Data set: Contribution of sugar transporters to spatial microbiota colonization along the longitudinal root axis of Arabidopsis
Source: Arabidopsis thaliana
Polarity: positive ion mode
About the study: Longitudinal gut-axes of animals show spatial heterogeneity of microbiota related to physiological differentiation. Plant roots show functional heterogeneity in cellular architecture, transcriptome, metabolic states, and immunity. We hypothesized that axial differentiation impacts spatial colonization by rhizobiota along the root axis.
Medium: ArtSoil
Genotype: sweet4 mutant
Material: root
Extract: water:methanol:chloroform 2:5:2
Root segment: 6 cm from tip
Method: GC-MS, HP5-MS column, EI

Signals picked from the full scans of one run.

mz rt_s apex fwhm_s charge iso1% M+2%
281.0 654 1.5e4 2 1 27 17
327.0 654 5.8e3 2 1 35 25
415.0 654 5.1e3 2 1 44 -
341.0 654 3.7e3 2 1 37 28
399.0 654 2.5e3 2 1 29 24
503.2 654 3.6e3 2 1 43 -
271.1 654 7.2e3 2 1 26 12
85.1 655 6.8e3 3 - - -
70.0 655 3.3e3 3 - - -
98.0 655 2.5e3 2 - - -
71.1 655 8.3e3 3 - - -
113.1 655 2.3e3 3 - - -
99.0 655 5.2e3 3 - - -
105.0 655 2.6e3 2 - - -
86.9 655 2.0e3 2 - - -
72.1 656 1.7e4 2 - - -
143.0 656 1.7e4 2 1 15 19
305.1 656 1.2e4 2 - - -
129.0 656 8.1e3 2 - - -
203.0 656 8.0e3 2 - - -
116.0 656 7.4e3 2 - - -
132.0 656 5.3e3 2 - - -
204.0 656 5.1e3 2 - - -
151.0 656 4.1e3 2 1 20 -
61.0 656 3.6e3 2 - - -
163.0 656 3.5e3 2 - - -
205.0 656 3.5e3 2 - - -
155.0 656 2.9e3 2 - - -
157.0 656 2.1e3 2 - - -
207.0 656 6.9e3 2 1 22 -
115.0 656 5.6e3 2 - - -
260.1 656 3.8e3 2 1 28 -
350.1 656 3.2e3 1 1 31 19
291.0 656 2.8e3 2 - - -
159.0 656 1.9e3 2 - - -
84.0 656 2.8e3 4 - - -
209.0 658 2.0e3 2 1 21 -
243.0 658 2.4e3 2 - - -
99.1 660 5.7e3 3 - - -
109.0 660 2.3e3 2 - - -
179.1 660 1.9e3 2 - - -
123.1 660 3.5e3 3 - - -
81.0 660 2.5e3 2 - - -
67.0 660 2.4e3 4 - - -
97.1 660 6.0e3 3 - - -
200.0 661 2.6e3 2 - - -
146.0 661 3.6e3 2 - - -
86.0 661 2.6e3 4 - - -
161.1 662 9.0e3 2 - - -
128.0 662 5.9e3 2 - - -
88.0 662 3.1e3 2 - - -
129.0 662 2.8e3 3 - - -
201.0 662 2.5e3 2 - - -
89.0 662 2.0e3 2 - - -
162.0 662 2.0e3 2 - - -
243.1 662 1.3e4 1 1 22 11
115.1 662 1.2e4 2 - - -
100.0 662 1.1e4 2 - - -
103.0 662 9.7e3 2 1 14 -
101.0 662 8.0e3 2 - - -
145.0 662 2.2e3 2 - - -
111.0 662 2.9e3 2 - - -
102.0 662 2.0e3 2 - - -
191.0 662 2.2e3 2 - - -
141.0 662 2.1e3 2 - - -
142.9 662 1.9e3 2 - - -
227.1 663 2.3e3 3 - - -
221.0 664 4.3e3 2 1 20 18
341.0 664 2.0e3 2 - - -
101.0 666 2.6e3 3 - - -
91.0 666 1.8e3 3 - - -
127.1 667 1.6e4 2 - - -
129.0 667 1.6e4 2 - - -
109.1 667 1.1e4 2 - - -
72.1 667 6.8e3 2 - - -
70.0 667 6.3e3 2 - - -
95.1 667 5.9e3 2 - - -
87.0 667 4.6e3 2 - - -
172.0 667 3.2e3 2 - - -
61.0 667 3.1e3 2 1 11 -
93.0 667 2.7e3 2 - - -
171.0 667 2.5e3 2 - - -
229.1 667 1.3e4 2 1 24 -
96.1 667 8.6e3 2 - - -
113.1 667 7.7e3 2 1 16 -
173.1 667 7.5e3 2 - - -
132.0 667 7.2e3 2 - - -
201.1 667 6.9e3 2 - - -
214.1 667 6.5e3 2 - - -
121.0 667 6.3e3 2 1 15 18
71.1 667 4.5e3 2 - - -
116.0 667 4.0e3 2 - - -
185.0 667 3.9e3 2 - - -
126.0 667 3.8e3 2 - - -
115.0 667 3.8e3 2 - - -
137.0 667 3.2e3 2 - - -
128.0 667 3.1e3 2 - - -
81.0 667 2.7e3 2 - - -
82.0 667 2.6e3 2 - - -
67.0 667 2.5e3 3 - - -
